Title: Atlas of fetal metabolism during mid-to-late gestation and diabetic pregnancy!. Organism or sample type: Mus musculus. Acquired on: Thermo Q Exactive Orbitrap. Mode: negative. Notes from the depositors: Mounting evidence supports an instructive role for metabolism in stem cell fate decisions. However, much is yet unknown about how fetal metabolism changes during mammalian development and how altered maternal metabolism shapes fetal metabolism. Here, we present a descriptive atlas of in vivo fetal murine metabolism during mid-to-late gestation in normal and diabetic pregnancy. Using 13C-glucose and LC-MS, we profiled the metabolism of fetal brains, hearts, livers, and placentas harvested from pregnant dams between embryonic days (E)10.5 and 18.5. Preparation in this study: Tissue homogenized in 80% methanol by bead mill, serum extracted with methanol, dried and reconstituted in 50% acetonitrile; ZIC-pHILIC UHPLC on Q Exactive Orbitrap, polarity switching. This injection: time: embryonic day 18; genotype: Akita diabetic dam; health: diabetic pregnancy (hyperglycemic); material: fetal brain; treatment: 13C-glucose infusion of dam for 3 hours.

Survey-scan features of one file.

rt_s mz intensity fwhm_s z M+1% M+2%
572 570.9623 3.6e4 23 - - -
572 276.9803 3.4e4 20 - - -
572 206.9346 3.3e4 48 - - -
572 312.4634 3.0e4 13 - - -
572 641.9115 2.9e4 16 - - -
572 645.9202 2.8e4 16 - - -
572 180.9512 2.7e4 160 - - -
572 284.9778 2.6e4 13 - - -
572 542.9270 2.6e4 13 - - -
572 182.9469 2.5e4 80 - - -
572 388.9649 2.5e4 20 - - -
572 583.9641 2.4e4 30 - - -
572 428.0267 2.3e4 13 - - -
572 79.9556 2.3e4 20 - - -
572 126.0018 2.0e4 13 - - -
572 130.0407 1.7e4 53 - - -
575 271.9995 1.5e5 20 - - -
575 460.0266 1.1e5 20 - - -
575 338.9879 1.0e5 20 - - -
575 264.4731 1.0e5 23 - - -
575 182.9554 8.0e4 76 - - -
575 180.5206 7.4e4 20 - - -
575 480.9709 7.0e4 16 - - -
575 536.0677 6.7e4 16 - - -
575 516.9715 6.7e4 20 2 39 -
575 543.9331 5.9e4 20 - - -
575 449.0328 5.8e4 13 - - -
575 182.9961 5.1e4 52 - - -
575 384.0320 4.1e4 16 - - -
575 565.9589 3.9e4 16 - - -
575 369.9760 3.2e4 13 - - -
575 275.0097 2.6e4 13 - - -
575 200.9927 2.5e4 13 - - -
575 308.9777 2.4e4 13 - - -
575 310.9878 2.3e4 30 - - -
575 178.9022 2.3e4 63 - - -
575 482.0085 2.1e4 13 - - -
575 85.0030 1.9e4 153 - - -
575 129.9990 1.4e4 408 - - -
578 317.0984 1.1e5 20 - - -
578 501.0405 7.6e4 13 - - -
578 456.0211 6.1e4 16 - - -
578 663.0235 5.3e4 30 - - -
578 415.0752 5.1e4 13 - - -
578 549.9372 3.1e4 29 - - -
582 467.0434 1.4e5 17 1 22 -
582 264.0388 1.1e5 20 - - -
582 416.9653 1.1e5 17 - - -
582 339.0354 7.3e4 36 - - -
582 378.9805 7.2e4 26 - - -
582 360.0088 6.6e4 17 - - -
582 766.0172 6.5e4 20 1 33 -
582 393.0070 6.1e4 17 - - -
582 282.0285 5.5e4 23 - - -
582 336.9992 5.0e4 20 - - -
582 622.0789 4.4e4 17 1 47 -
582 349.0531 3.6e4 36 - - -
582 184.9320 3.4e4 75 - - -
582 476.9573 2.8e4 23 - - -
582 787.9932 2.7e4 13 - - -
582 451.0487 2.7e4 13 - - -
582 138.9788 2.0e4 14 - - -
582 184.8957 1.8e4 23 - - -
582 282.9619 1.7e4 26 - - -
585 500.0817 2.1e5 17 1 41 -
585 263.0352 1.9e5 20 - - -
585 545.1013 1.3e5 17 - - -
585 160.9609 6.6e4 20 - - -
585 258.9754 5.6e4 26 - - -
585 281.0037 4.7e4 20 - - -
585 742.0672 4.5e4 23 - - -
585 230.9959 3.8e4 23 - - -
585 373.0994 3.4e4 17 - - -
585 260.1246 3.3e4 23 - - -
585 220.9823 3.2e4 20 - - -
585 262.9623 2.7e4 33 - - -
585 470.1090 2.1e4 20 - - -
585 200.0027 2.1e4 63 - - -
585 166.0650 1.7e4 189 - - -
585 254.2486 1.6e4 74 - - -
588 566.1220 1.5e5 16 1 42 25
588 569.1320 1.1e5 16 - - -
588 182.9381 7.9e4 23 - - -
588 585.0943 4.9e4 16 - - -
588 401.0814 3.0e4 16 - - -
588 302.0641 2.4e4 40 - - -
588 460.1789 1.9e4 16 - - -
588 275.0879 1.6e4 13 - - -
592 443.0155 2.0e5 23 1 17 16
592 492.0852 1.2e5 20 - - -
592 183.0276 1.0e5 74 - - -
592 182.9910 1.0e5 43 - - -
592 513.1205 8.5e4 23 - - -
592 705.1498 7.0e4 16 - - -
592 479.0365 6.9e4 23 - - -
592 129.0418 6.4e4 16 - - -
592 475.0857 6.0e4 20 - - -
592 444.1014 5.7e4 20 - - -
592 200.0552 5.3e4 16 - - -
592 459.0650 5.1e4 13 - - -
